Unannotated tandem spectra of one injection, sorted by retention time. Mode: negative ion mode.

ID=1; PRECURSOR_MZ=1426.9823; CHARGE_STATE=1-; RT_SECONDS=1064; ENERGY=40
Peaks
(1426.979 100%)
(671.466 10%)
(697.473 9%)
(417.240 6%)
(1283.160 6%)
(669.457 6%)
(281.248 5%)
(415.227 5%)
(253.216 5%)
(698.479 5%)
(833.485 5%)
(254.219 5%)
(343.181 5%)
(389.212 4%)
(282.251 4%)
(1387.119 3%)
(672.470 3%)
(807.454 3%)
(1333.800 3%)
(673.042 3%)
(279.229 3%)
(866.872 3%)
(1402.915 3%)
(436.966 2%)
(698.423 2%)
(1297.759 2%)
(1069.027 2%)
(700.492 2%)
//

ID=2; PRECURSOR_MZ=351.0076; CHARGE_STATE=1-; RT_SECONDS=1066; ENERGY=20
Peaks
(290.986 100%)
(250.994 91%)
(130.992 88%)
(213.133 55%)
(197.000 49%)
(206.987 49%)
(247.000 45%)
(270.976 43%)
(229.006 40%)
(128.994 40%)
(230.989 34%)
(187.016 33%)
(183.003 32%)
(311.017 31%)
(244.980 22%)
(127.036 20%)
(280.199 10%)
(267.240 8%)
(277.117 8%)
(299.920 7%)
(110.134 6%)
(175.948 6%)
(175.142 5%)
(207.847 5%)
(310.214 5%)
(177.839 5%)
(195.247 4%)
(200.889 4%)
//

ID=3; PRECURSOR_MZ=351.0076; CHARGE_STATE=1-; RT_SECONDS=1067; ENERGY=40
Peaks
(104.997 100%)
(178.995 70%)
(240.991 57%)
(286.300 25%)
(133.873 16%)
(314.674 14%)
(151.909 14%)
(194.815 13%)
(140.993 12%)
(199.148 9%)
(228.991 9%)
(102.919 8%)
(220.066 6%)
(233.159 6%)
(153.882 5%)
(245.213 5%)
(270.874 5%)
(266.718 5%)
(229.985 5%)
(306.008 4%)
(235.794 4%)
(312.753 4%)
(197.039 4%)
(343.761 4%)
(141.046 4%)
(230.887 4%)
(236.051 4%)
(196.045 4%)
//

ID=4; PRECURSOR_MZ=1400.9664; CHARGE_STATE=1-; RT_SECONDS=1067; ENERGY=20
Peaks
(1400.964 100%)
(611.033 2%)
(1237.028 2%)
(754.044 2%)
(1381.153 2%)
(1354.298 1%)
(807.638 1%)
(383.074 1%)
(1216.998 1%)
(1021.043 1%)
(671.471 1%)
(643.438 1%)
(1199.125 1%)
(1181.073 1%)
(1341.025 1%)
(1181.157 1%)
(1191.048 1%)
//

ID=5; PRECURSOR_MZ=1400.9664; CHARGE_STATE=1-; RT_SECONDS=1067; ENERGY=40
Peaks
(1400.965 100%)
(671.467 37%)
(672.471 18%)
(389.207 13%)
(253.217 9%)
(395.016 8%)
(643.433 8%)
(388.993 8%)
(673.484 7%)
(782.429 6%)
(547.980 6%)
(417.235 6%)
(407.221 5%)
(807.465 5%)
(836.485 5%)
(994.114 5%)
(897.051 3%)
(674.377 3%)
(645.441 2%)
(1341.161 2%)
(671.362 2%)
(1094.519 2%)
(673.176 1%)
(701.402 1%)
(671.565 1%)
(673.638 1%)
//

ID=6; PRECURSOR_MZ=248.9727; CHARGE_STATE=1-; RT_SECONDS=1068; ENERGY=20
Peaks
(248.970 100%)
(154.992 90%)
(164.993 89%)
(116.996 41%)
(236.139 40%)
(169.189 12%)
(155.040 5%)
(203.008 2%)
(120.924 2%)
//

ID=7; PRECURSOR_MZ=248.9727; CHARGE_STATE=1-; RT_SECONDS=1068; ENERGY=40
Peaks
(101.187 100%)
(125.749 35%)
(137.298 35%)
//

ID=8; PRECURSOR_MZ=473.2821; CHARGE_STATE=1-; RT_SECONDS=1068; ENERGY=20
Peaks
(473.280 100%)
(328.984 22%)
(230.089 22%)
(292.990 21%)
(393.998 16%)
(384.985 15%)
(454.006 15%)
(322.975 14%)
(415.300 11%)
(177.835 11%)
(404.979 10%)
(372.986 10%)
(308.944 8%)
(344.993 7%)
(219.000 7%)
(186.994 7%)
(314.980 6%)
(341.984 4%)
(264.984 4%)
(457.224 3%)
(230.131 3%)
(101.965 2%)
(463.700 2%)
(230.149 2%)
(443.306 1%)
(293.041 1%)
(247.046 1%)
(152.070 1%)
//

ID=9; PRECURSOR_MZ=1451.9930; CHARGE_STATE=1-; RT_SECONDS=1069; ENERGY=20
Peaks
(1451.991 100%)
(1332.070 7%)
(1030.996 7%)
(658.009 6%)
(753.495 5%)
(596.873 5%)
(248.974 4%)
(205.076 4%)
(794.027 3%)
(1420.141 3%)
(301.030 3%)
(1352.107 3%)
(831.738 3%)
(645.910 2%)
(337.006 2%)
(1413.684 2%)
(702.058 2%)
(836.998 2%)
(723.495 1%)
(1434.036 1%)
(826.648 1%)
(1391.048 1%)
(1434.931 1%)
(1392.141 1%)
(1445.777 1%)
(103.060 1%)
(281.244 1%)
(1031.063 1%)
//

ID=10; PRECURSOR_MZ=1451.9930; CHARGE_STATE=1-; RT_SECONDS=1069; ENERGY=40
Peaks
(1451.987 100%)
(697.478 21%)
(611.024 17%)
(671.467 17%)
(1173.034 15%)
(1228.234 13%)
(305.254 13%)
(417.237 12%)
(971.221 11%)
(296.870 10%)
(620.034 9%)
(502.997 9%)
(1288.027 8%)
(626.987 8%)
(976.067 8%)
(435.246 7%)
(1254.113 7%)
(348.986 7%)
(699.488 7%)
(774.028 7%)
(1268.098 7%)
(1212.150 6%)
(1039.837 6%)
(193.004 6%)
(894.962 5%)
(770.015 5%)
(698.157 5%)
(1291.956 5%)
//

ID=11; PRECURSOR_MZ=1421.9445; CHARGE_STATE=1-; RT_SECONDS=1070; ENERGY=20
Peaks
(1421.944 100%)
(1370.521 9%)
(964.522 7%)
(398.975 6%)
(865.491 5%)
(1380.796 5%)
(1066.962 4%)
(1364.065 3%)
(1361.029 3%)
(715.041 3%)
(762.451 3%)
(380.976 3%)
(510.996 3%)
(884.035 2%)
(1403.056 2%)
(1089.523 2%)
(724.052 2%)
(992.027 2%)
(944.372 2%)
(1276.097 2%)
(769.699 2%)
(609.017 2%)
(552.312 1%)
(560.992 1%)
(453.723 1%)
(970.156 1%)
(1255.095 1%)
(1257.301 1%)
//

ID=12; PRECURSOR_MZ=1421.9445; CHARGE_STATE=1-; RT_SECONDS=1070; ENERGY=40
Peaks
(1421.948 100%)
(466.012 13%)
(200.993 13%)
(683.718 7%)
(253.215 6%)
(693.445 6%)
(1155.041 6%)
(463.242 6%)
(671.454 5%)
(1167.717 5%)
(1166.031 5%)
(1411.619 5%)
(712.979 5%)
(389.211 5%)
(590.425 5%)
(727.501 5%)
(829.445 4%)
(891.873 4%)
(1402.073 4%)
(163.002 4%)
(735.056 4%)
(602.972 4%)
(1258.141 3%)
(1342.044 3%)
(1055.399 3%)
(1276.055 3%)
(800.656 3%)
(1139.707 3%)
//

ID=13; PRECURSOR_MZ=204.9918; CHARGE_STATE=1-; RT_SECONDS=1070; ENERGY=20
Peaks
(169.053 100%)
(172.859 98%)
(101.927 50%)
(135.827 50%)
(158.037 46%)
(172.876 42%)
(101.884 39%)
(183.795 38%)
(100.005 34%)
(132.109 31%)
(132.879 31%)
(184.139 27%)
(192.864 27%)
(138.973 23%)
(193.967 19%)
(126.015 19%)
(106.053 19%)
(112.058 19%)
(141.927 19%)
//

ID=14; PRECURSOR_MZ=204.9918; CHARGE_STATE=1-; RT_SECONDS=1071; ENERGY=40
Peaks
(114.997 100%)
(190.986 8%)
(201.890 7%)
(189.844 6%)
(128.936 5%)
(202.113 5%)
(113.868 4%)
(142.109 4%)
(182.825 4%)
(114.094 3%)
(179.088 3%)
(110.150 3%)
(141.948 2%)
(137.094 2%)
//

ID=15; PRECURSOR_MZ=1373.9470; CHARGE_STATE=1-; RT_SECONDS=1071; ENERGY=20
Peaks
(1373.945 100%)
(731.951 8%)
(977.087 4%)
(281.243 4%)
(1313.679 4%)
(671.465 3%)
(645.454 3%)
(367.062 3%)
(1335.149 3%)
(1250.628 2%)
(1253.043 2%)
(647.607 2%)
(1311.217 2%)
(643.430 2%)
(548.016 2%)
(1353.157 2%)
(1270.117 2%)
(1310.276 2%)
(462.025 2%)
(685.047 2%)
(607.034 1%)
(790.039 1%)
(259.787 1%)
(1040.004 1%)
(307.884 1%)
(1002.026 1%)
(265.217 1%)
(229.837 1%)
//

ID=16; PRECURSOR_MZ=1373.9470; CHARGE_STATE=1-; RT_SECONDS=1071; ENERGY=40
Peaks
(1373.949 100%)
(671.462 13%)
(135.081 10%)
(1356.083 9%)
(645.449 9%)
(613.003 9%)
(253.215 9%)
(1119.121 7%)
(391.228 7%)
(254.218 6%)
(1230.057 6%)
(1291.170 6%)
(538.036 6%)
(417.244 5%)
(379.038 5%)
(617.416 5%)
(461.058 5%)
(417.223 5%)
(576.811 5%)
(265.227 5%)
(643.426 4%)
(699.461 4%)
(255.229 4%)
(281.245 4%)
(730.943 4%)
(717.461 4%)
(873.077 4%)
(1070.045 3%)
//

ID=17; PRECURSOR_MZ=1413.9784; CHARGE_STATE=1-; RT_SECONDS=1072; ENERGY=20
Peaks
(1413.977 100%)
(1053.073 5%)
(765.056 5%)
(1366.044 4%)
(1090.962 4%)
(1214.119 4%)
(1170.347 4%)
(702.065 4%)
(499.009 3%)
(1001.011 3%)
(558.988 3%)
(570.047 3%)
(790.949 2%)
(1092.118 2%)
(451.009 2%)
(894.930 2%)
(301.880 2%)
(421.229 2%)
(762.551 2%)
(721.998 2%)
(1369.631 2%)
(1247.800 1%)
(1394.153 1%)
(1053.865 1%)
(780.958 1%)
(1329.069 1%)
(1104.491 1%)
(539.665 1%)
//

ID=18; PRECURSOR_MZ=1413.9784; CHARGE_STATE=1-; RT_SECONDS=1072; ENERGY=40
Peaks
(1413.978 100%)
(685.485 25%)
(281.250 22%)
(671.460 17%)
(460.708 13%)
(1321.729 12%)
(267.230 12%)
(699.498 10%)
(264.990 7%)
(234.991 7%)
(657.445 7%)
(646.008 7%)
(389.187 6%)
(153.091 6%)
(1283.024 6%)
(1314.133 6%)
(417.244 6%)
(672.466 6%)
(1023.972 6%)
(1211.091 4%)
(109.066 4%)
(1395.957 4%)
(603.025 4%)
(909.988 4%)
(1022.031 4%)
(414.069 4%)
(533.094 4%)
(1396.089 3%)
//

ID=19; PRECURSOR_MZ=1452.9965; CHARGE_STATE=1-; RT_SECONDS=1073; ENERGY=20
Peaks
(1452.997 100%)
(607.684 7%)
(1393.035 6%)
(417.238 5%)
(1434.931 5%)
(1432.102 3%)
(894.976 3%)
(401.196 3%)
(530.964 3%)
(1448.264 2%)
(661.559 2%)
(1434.971 2%)
(303.962 2%)
(672.455 2%)
(845.327 2%)
(1414.983 2%)
(1149.095 2%)
(372.043 2%)
(898.019 2%)
(1443.941 2%)
(1435.130 2%)
(1268.990 2%)
(1088.052 1%)
(1227.036 1%)
(1387.135 1%)
(314.754 1%)
(857.226 1%)
(1372.025 1%)
//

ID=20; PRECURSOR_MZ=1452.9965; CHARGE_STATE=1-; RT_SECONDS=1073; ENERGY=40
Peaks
(1452.994 100%)
(281.247 14%)
(1166.830 11%)
(282.019 10%)
(253.211 10%)
(468.258 10%)
(1277.853 9%)
(697.476 9%)
(435.026 8%)
(673.475 8%)
(152.998 8%)
(1293.121 7%)
(628.976 6%)
(1081.025 6%)
(808.460 6%)
(706.977 6%)
(1233.033 5%)
(247.017 5%)
(1267.457 5%)
(381.447 4%)
(1373.103 4%)
(698.486 4%)
(1433.167 4%)
(833.462 3%)
(282.249 3%)
(353.263 3%)
(414.209 3%)
(279.236 3%)
//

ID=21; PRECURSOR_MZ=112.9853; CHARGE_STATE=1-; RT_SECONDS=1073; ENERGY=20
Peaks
(100.174 100%)
(105.874 21%)
(103.650 11%)
//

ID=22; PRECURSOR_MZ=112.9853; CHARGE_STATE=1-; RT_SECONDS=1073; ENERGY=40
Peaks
(109.777 100%)
(110.971 42%)
//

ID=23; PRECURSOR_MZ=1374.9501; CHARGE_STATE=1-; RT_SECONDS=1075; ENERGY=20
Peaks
(1374.951 100%)
(359.243 6%)
(255.231 6%)
(967.029 5%)
(1311.110 4%)
(1275.077 4%)
(1355.100 4%)
(305.007 4%)
(1366.045 4%)
(644.449 3%)
(1191.000 3%)
(745.044 3%)
(674.476 3%)
(1252.978 2%)
(1357.048 2%)
(458.082 2%)
(645.440 2%)
(1247.913 2%)
(198.089 2%)
(1357.754 2%)
(728.031 1%)
(525.751 1%)
(161.964 1%)
(937.749 1%)
(1195.810 1%)
(1357.144 1%)
(811.387 1%)
(973.958 1%)
//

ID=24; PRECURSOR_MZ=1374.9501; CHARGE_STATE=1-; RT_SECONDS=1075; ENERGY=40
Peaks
(1374.948 100%)
(253.217 21%)
(389.215 9%)
(671.464 8%)
(552.962 8%)
(646.447 8%)
(417.245 7%)
(281.249 7%)
(880.933 6%)
(643.435 5%)
(253.020 5%)
(1193.021 5%)
(391.232 5%)
(723.523 5%)
(755.518 5%)
(728.072 5%)
(1210.981 4%)
(556.025 4%)
(617.428 4%)
(702.475 4%)
(1091.025 4%)
(1340.199 3%)
(1234.170 3%)
(672.474 3%)
(674.494 3%)
(645.448 3%)
(671.697 2%)
(808.456 2%)
//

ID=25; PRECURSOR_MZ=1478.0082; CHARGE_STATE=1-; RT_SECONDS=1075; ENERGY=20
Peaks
(1478.010 100%)
(1265.839 10%)
(1303.547 8%)
(134.985 6%)
(721.442 6%)
(280.235 6%)
(281.250 5%)
(697.495 5%)
(558.980 5%)
(1432.575 4%)
(1439.809 4%)
(777.514 4%)
(1026.094 3%)
(1174.059 3%)
(648.530 3%)
(1364.068 3%)
(1246.023 3%)
(1473.513 3%)
(1077.093 3%)
(581.784 2%)
(378.720 2%)
(1097.079 2%)
(1470.516 2%)
(809.980 2%)
(142.159 2%)
(806.867 2%)
(809.467 1%)
(427.375 1%)
//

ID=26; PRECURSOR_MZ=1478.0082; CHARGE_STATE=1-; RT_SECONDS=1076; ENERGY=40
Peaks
(1478.002 100%)
(721.474 25%)
(736.871 17%)
(1290.082 11%)
(842.990 10%)
(146.987 9%)
(699.502 9%)
(822.946 9%)
(1348.889 9%)
(1414.134 9%)
(257.004 8%)
(1358.024 8%)
(699.473 8%)
(439.220 7%)
(910.996 7%)
(722.493 7%)
(723.500 7%)
(538.026 7%)
(417.234 6%)
(1363.890 6%)
(605.965 6%)
(293.211 6%)
(281.248 6%)
(1461.058 6%)
(725.036 5%)
(374.160 5%)
(1238.068 5%)
(862.683 5%)
//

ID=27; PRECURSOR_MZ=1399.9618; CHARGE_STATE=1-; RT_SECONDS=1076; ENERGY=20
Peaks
(1399.959 100%)
(617.045 3%)
(671.461 2%)
(1382.074 2%)
(672.475 1%)
(553.499 1%)
(1249.106 1%)
(673.403 1%)
(922.035 1%)
(1173.082 1%)
//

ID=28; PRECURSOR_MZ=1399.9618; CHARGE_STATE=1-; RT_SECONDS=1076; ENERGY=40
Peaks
(1399.959 100%)
(671.465 41%)
(389.212 20%)
(699.490 10%)
(281.243 8%)
(253.212 7%)
(835.481 6%)
(373.224 5%)
(780.934 5%)
(644.429 4%)
(672.453 4%)
(152.997 4%)
(643.426 3%)
(380.996 3%)
(1077.253 3%)
(391.217 3%)
(1341.050 3%)
(1145.721 3%)
(807.452 2%)
(905.990 2%)
(645.455 2%)
(755.512 2%)
(417.243 2%)
(698.385 2%)
(1382.079 2%)
(1212.041 2%)
(808.445 2%)
(671.742 1%)
//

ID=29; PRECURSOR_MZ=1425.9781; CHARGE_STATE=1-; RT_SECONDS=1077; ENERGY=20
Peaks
(1425.976 100%)
(415.181 4%)
(860.058 2%)
(185.000 2%)
(1258.079 2%)
(671.465 2%)
(697.485 2%)
(257.102 1%)
(599.020 1%)
(697.899 1%)
(1282.127 1%)
(1272.435 1%)
(643.773 1%)
(249.073 1%)
(1109.526 1%)
(1386.189 1%)
(1075.450 1%)
//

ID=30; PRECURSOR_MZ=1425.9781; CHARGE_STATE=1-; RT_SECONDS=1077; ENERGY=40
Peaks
(1425.975 100%)
(671.466 18%)
(697.477 17%)
(152.995 13%)
(833.463 9%)
(416.225 7%)
(725.483 6%)
(281.247 6%)
(435.254 6%)
(655.010 5%)
(433.231 5%)
(279.236 5%)
(407.220 4%)
(250.186 4%)
(695.464 4%)
(389.200 4%)
(834.476 4%)
(417.242 3%)
(697.587 2%)
(1126.097 2%)
(727.483 2%)
(1208.052 2%)
(591.222 1%)
(754.515 1%)
(415.231 1%)
(281.353 1%)
(700.473 1%)
(699.112 1%)
//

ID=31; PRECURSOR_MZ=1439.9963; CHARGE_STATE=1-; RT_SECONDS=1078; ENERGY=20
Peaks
(1439.992 100%)
(402.004 12%)
(277.898 8%)
(1124.968 7%)
(1317.037 7%)
(334.022 7%)
(1012.527 6%)
(417.243 5%)
(685.473 5%)
(1087.939 5%)
(1382.116 5%)
(825.212 4%)
(359.999 4%)
(1176.036 4%)
(1186.061 4%)
(739.099 3%)
(695.026 3%)
(1376.186 3%)
(1128.105 3%)
(1333.030 3%)
(1421.049 3%)
(1419.119 3%)
(996.867 3%)
(1140.086 3%)
(1420.101 3%)
(757.064 2%)
(398.810 2%)
(655.025 2%)
//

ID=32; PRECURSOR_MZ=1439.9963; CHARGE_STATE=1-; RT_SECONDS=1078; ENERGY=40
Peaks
(1439.991 100%)
(281.247 15%)
(685.484 15%)
(760.035 13%)
(697.485 11%)
(339.021 10%)
(1023.880 8%)
(1256.083 8%)
(277.004 8%)
(699.495 6%)
(657.442 6%)
(1423.000 6%)
(731.070 6%)
(601.010 6%)
(1057.092 6%)
(807.441 6%)
(698.956 5%)
(1207.990 5%)
(1421.857 5%)
(671.463 5%)
(910.838 4%)
(1026.938 4%)
(697.063 4%)
(901.993 4%)
(1157.733 4%)
(500.023 4%)
(698.476 4%)
(711.494 4%)
//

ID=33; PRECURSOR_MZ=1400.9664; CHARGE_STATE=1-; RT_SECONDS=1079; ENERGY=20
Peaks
(1400.963 100%)
(671.442 3%)
(1032.995 3%)
(1231.863 3%)
(1337.068 3%)
(645.451 2%)
(1320.289 2%)
(455.030 2%)
(1201.258 1%)
(254.745 1%)
(643.436 1%)
(1303.277 1%)
//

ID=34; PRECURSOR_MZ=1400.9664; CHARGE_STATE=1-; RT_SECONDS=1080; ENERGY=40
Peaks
(1400.966 100%)
(671.467 22%)
(672.467 16%)
(417.237 11%)
(253.220 11%)
(1157.033 7%)
(409.231 7%)
(360.985 7%)
(281.247 6%)
(807.454 5%)
(389.212 4%)
(808.453 4%)
(885.906 4%)
(809.076 3%)
(698.493 3%)
(280.239 3%)
(697.485 3%)
(881.926 2%)
(644.444 2%)
(1056.993 2%)
(1245.950 2%)
(644.947 2%)
(643.437 2%)
(791.545 1%)
(579.798 1%)
(672.924 1%)
(407.206 1%)
(523.483 1%)
//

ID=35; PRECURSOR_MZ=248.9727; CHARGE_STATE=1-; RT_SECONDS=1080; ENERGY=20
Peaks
(248.971 100%)
(198.990 33%)
(202.879 1%)
(199.070 1%)
(127.118 1%)
(157.806 1%)
(156.803 1%)
//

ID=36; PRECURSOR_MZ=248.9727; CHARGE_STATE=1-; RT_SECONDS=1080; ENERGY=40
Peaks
(105.042 100%)
(144.310 26%)
(229.568 8%)
(180.683 8%)
(102.309 8%)
//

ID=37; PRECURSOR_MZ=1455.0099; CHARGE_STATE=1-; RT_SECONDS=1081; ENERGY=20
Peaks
(1455.010 100%)
(171.008 10%)
(281.243 8%)
(239.008 8%)
(610.977 6%)
(1390.996 5%)
(1031.383 5%)
(1432.628 4%)
(855.059 4%)
(1395.075 4%)
(1309.046 4%)
(753.008 4%)
(1383.780 4%)
(282.131 3%)
(1351.083 3%)
(351.181 3%)
(1115.013 3%)
(1365.577 3%)
(1271.051 3%)
(1189.092 3%)
(1191.034 3%)
(489.742 3%)
(1435.061 3%)
(1128.014 3%)
(1438.126 2%)
(1311.146 2%)
(1111.062 2%)
(1233.096 2%)
//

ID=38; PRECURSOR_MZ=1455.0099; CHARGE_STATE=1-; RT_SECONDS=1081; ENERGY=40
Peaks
(1455.012 100%)
(700.498 16%)
(1052.939 9%)
(591.053 9%)
(393.228 8%)
(1021.355 8%)
(697.481 8%)
(698.468 7%)
(281.027 7%)
(417.239 7%)
(416.224 6%)
(753.499 6%)
(722.993 5%)
(888.968 5%)
(282.250 5%)
(252.105 5%)
(820.591 4%)
(724.507 4%)
(740.112 4%)
(895.078 4%)
(380.997 4%)
(1064.953 4%)
(1016.988 4%)
(811.470 4%)
(754.511 4%)
(249.010 3%)
(925.302 3%)
(945.614 3%)
//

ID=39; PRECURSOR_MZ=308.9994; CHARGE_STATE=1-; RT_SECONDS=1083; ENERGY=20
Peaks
(229.011 100%)
(220.975 86%)
(181.016 83%)
(160.998 69%)
(269.014 54%)
(121.065 29%)
(260.762 9%)
(294.120 9%)
(229.074 8%)
(246.980 6%)
(165.206 6%)
(151.049 6%)
(202.058 6%)
(206.795 6%)
(250.055 6%)
(200.923 6%)
(304.259 6%)
(275.135 5%)
(245.230 5%)
(288.695 5%)
(152.098 5%)
(184.871 5%)
(272.874 5%)
(276.776 5%)
(223.011 5%)
(216.777 4%)
(193.889 4%)
(131.865 4%)
//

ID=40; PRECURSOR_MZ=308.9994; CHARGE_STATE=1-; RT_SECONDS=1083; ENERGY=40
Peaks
(140.994 100%)
(173.018 64%)
(154.013 28%)
(213.930 28%)
(166.140 23%)
(264.961 23%)
(223.047 18%)
(261.886 15%)
(264.322 13%)
(285.755 13%)
(201.816 11%)
(267.241 10%)
(202.103 10%)
(149.124 9%)
(137.143 9%)
(102.947 8%)
(259.913 8%)
(205.966 7%)
(228.926 7%)
(205.104 7%)
(270.107 7%)
(165.192 6%)
(142.026 6%)
(227.823 5%)
(182.071 5%)
(273.972 5%)
(102.883 5%)
(207.882 5%)
//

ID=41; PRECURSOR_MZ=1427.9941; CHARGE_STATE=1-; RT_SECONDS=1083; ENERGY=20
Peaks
(1427.990 100%)
(1084.052 2%)
(1014.128 2%)
(1410.058 2%)
(462.325 2%)
(1409.120 1%)
(1392.020 1%)
(784.528 1%)
(253.215 1%)
(852.094 1%)
(699.500 1%)
(664.633 1%)
(1425.543 1%)
(1288.923 1%)
(339.308 1%)
(281.247 1%)
(1215.723 1%)
(170.973 1%)
(1425.844 1%)
(471.195 1%)
(152.031 1%)
(1005.559 1%)
//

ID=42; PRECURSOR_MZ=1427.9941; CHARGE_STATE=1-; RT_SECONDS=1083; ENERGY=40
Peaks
(1427.992 100%)
(699.493 23%)
(671.474 11%)
(673.467 9%)
(407.221 8%)
(152.990 7%)
(417.242 4%)
(281.252 4%)
(835.482 4%)
(715.024 4%)
(519.767 4%)
(416.230 4%)
(649.996 4%)
(389.210 4%)
(755.528 4%)
(1280.992 3%)
(112.039 3%)
(589.018 3%)
(672.465 3%)
(1309.147 2%)
(642.982 2%)
(1234.208 2%)
(1305.111 2%)
(1035.031 2%)
(1363.218 2%)
(1273.961 2%)
(280.234 1%)
(697.470 1%)
//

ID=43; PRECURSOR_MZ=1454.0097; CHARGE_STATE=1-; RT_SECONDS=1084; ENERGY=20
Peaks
(1454.010 100%)
(433.235 5%)
(226.011 5%)
(1231.271 4%)
(700.506 4%)
(697.486 2%)
(1338.126 2%)
(699.423 2%)
(1394.070 2%)
(833.471 2%)
(1232.218 2%)
(1143.125 2%)
(861.507 1%)
(921.603 1%)
(1112.372 1%)
(753.508 1%)
(718.280 1%)
(288.282 1%)
(1136.943 1%)
(287.802 1%)
(1328.659 1%)
(699.489 1%)
(1389.262 1%)
(1417.053 1%)
(1407.241 1%)
//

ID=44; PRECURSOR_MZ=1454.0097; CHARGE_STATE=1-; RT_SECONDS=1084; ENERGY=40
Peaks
(1454.010 100%)
(699.497 21%)
(281.252 18%)
(700.496 15%)
(279.214 9%)
(280.236 9%)
(653.603 8%)
(417.235 7%)
(415.221 7%)
(400.981 7%)
(733.007 7%)
(471.525 6%)
(697.493 6%)
(248.972 6%)
(168.980 6%)
(753.501 5%)
(1048.072 5%)
(697.392 4%)
(389.215 4%)
(1083.058 4%)
(724.495 4%)
(418.230 4%)
(1239.667 4%)
(373.034 4%)
(725.511 3%)
(451.423 3%)
(517.992 3%)
(693.004 3%)
//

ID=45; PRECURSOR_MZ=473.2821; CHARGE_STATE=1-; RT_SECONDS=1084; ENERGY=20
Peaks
(473.281 100%)
(328.981 23%)
(255.082 12%)
(348.984 10%)
(261.995 8%)
(362.703 8%)
(185.046 3%)
(215.123 3%)
(260.016 3%)
(205.162 3%)
(425.989 3%)
(309.007 2%)
(392.972 2%)
(425.078 2%)
(279.118 2%)
(315.995 2%)
(470.832 1%)
(447.354 1%)
(236.120 1%)
(440.250 1%)
(300.993 1%)
(307.902 1%)
(429.512 1%)
(210.895 1%)
(389.748 1%)
(449.297 1%)
(190.991 1%)
(191.111 1%)
//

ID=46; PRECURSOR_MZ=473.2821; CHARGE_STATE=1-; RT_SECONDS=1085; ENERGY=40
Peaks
(473.285 100%)
(457.250 85%)
(329.979 57%)
(280.986 38%)
(332.016 38%)
(246.981 37%)
(221.024 34%)
(230.012 33%)
(201.975 33%)
(328.986 22%)
(253.059 20%)
(256.018 19%)
(269.003 18%)
(108.988 17%)
(111.080 14%)
(290.001 12%)
(132.109 10%)
(230.032 6%)
(199.007 6%)
(275.828 5%)
(116.916 5%)
(396.128 4%)
(435.064 4%)
(211.122 3%)
(213.986 3%)
(442.090 3%)
(234.893 2%)
(228.774 2%)
//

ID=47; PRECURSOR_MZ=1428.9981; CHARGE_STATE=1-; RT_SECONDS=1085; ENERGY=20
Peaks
(1428.997 100%)
(672.464 3%)
(356.998 3%)
(1125.112 2%)
(379.164 2%)
(1307.118 2%)
(143.131 2%)
(389.211 2%)
(1295.694 1%)
(601.994 1%)
(142.965 1%)
//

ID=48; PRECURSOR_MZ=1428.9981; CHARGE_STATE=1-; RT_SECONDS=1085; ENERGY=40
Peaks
(1428.994 100%)
(672.470 7%)
(235.000 6%)
(671.460 6%)
(700.503 6%)
(253.214 6%)
(437.008 6%)
(418.247 6%)
(281.252 5%)
(334.040 5%)
(254.220 5%)
(699.496 4%)
(1128.076 4%)
(1245.017 4%)
(675.243 3%)
(417.237 3%)
(389.210 3%)
(1305.012 3%)
(150.981 3%)
(407.226 2%)
(152.994 2%)
(463.827 2%)
(1095.024 2%)
(835.490 2%)
(673.781 2%)
(851.291 2%)
(1252.827 2%)
(907.024 2%)
//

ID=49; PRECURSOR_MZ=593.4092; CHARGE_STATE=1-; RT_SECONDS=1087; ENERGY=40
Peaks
(161.197 100%)
(242.987 84%)
(358.991 77%)
(425.321 75%)
(288.985 70%)
(272.985 56%)
(304.952 55%)
(390.968 54%)
(296.990 47%)
(340.982 45%)
(361.006 42%)
(305.000 42%)
(321.190 42%)
(335.005 42%)
(547.401 42%)
(517.543 40%)
(446.988 36%)
(182.980 35%)
(375.008 33%)
(575.539 30%)
(268.001 28%)
(519.478 25%)
(271.996 24%)
(358.286 24%)
(548.411 24%)
(303.008 24%)
(330.977 22%)
(362.216 21%)
//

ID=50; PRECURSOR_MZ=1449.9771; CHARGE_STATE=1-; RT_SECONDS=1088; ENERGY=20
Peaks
(1449.974 100%)
(649.556 9%)
(421.010 7%)
(1344.071 6%)
(655.525 6%)
(480.867 5%)
(215.130 4%)
(994.926 4%)
(383.035 4%)
(1386.125 3%)
(1322.126 3%)
(927.973 3%)
(1202.177 3%)
(1230.122 3%)
(404.994 3%)
(508.359 3%)
(601.968 3%)
(1308.040 2%)
(1078.067 2%)
(726.300 2%)
(214.992 2%)
(1375.222 2%)
(730.942 2%)
(1128.020 2%)
(1366.136 2%)
(819.081 2%)
(745.090 2%)
(985.856 2%)
//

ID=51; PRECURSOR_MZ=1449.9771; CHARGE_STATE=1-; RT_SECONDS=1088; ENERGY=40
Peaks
(1449.971 100%)
(604.579 6%)
(253.222 5%)
(264.993 5%)
(1250.100 4%)
(708.709 4%)
(632.039 4%)
(417.231 4%)
(281.218 3%)
(1130.089 3%)
(677.670 3%)
(1262.966 3%)
(521.296 3%)
(1254.073 3%)
(826.052 3%)
(254.217 3%)
(1105.000 3%)
(1210.989 2%)
(1001.021 2%)
(1173.761 2%)
(863.481 2%)
(1287.188 2%)
(1431.444 2%)
(1147.054 2%)
(1432.100 2%)
(370.691 2%)
(930.999 2%)
(784.031 2%)
//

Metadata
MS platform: Agilent 6560 Ion Mobility
Sample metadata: method: negative mode, DDA, reversed phase lipidomics; run type: pooled QC; chromatography: Reversed phase; Thermo Hypersil GOLD aQ (100 x 2.1mm,1.9um); material: Kidney
Project: Hypertonic stress promotes intracellular lipid accumulation via glutamine anaplerosis
Repository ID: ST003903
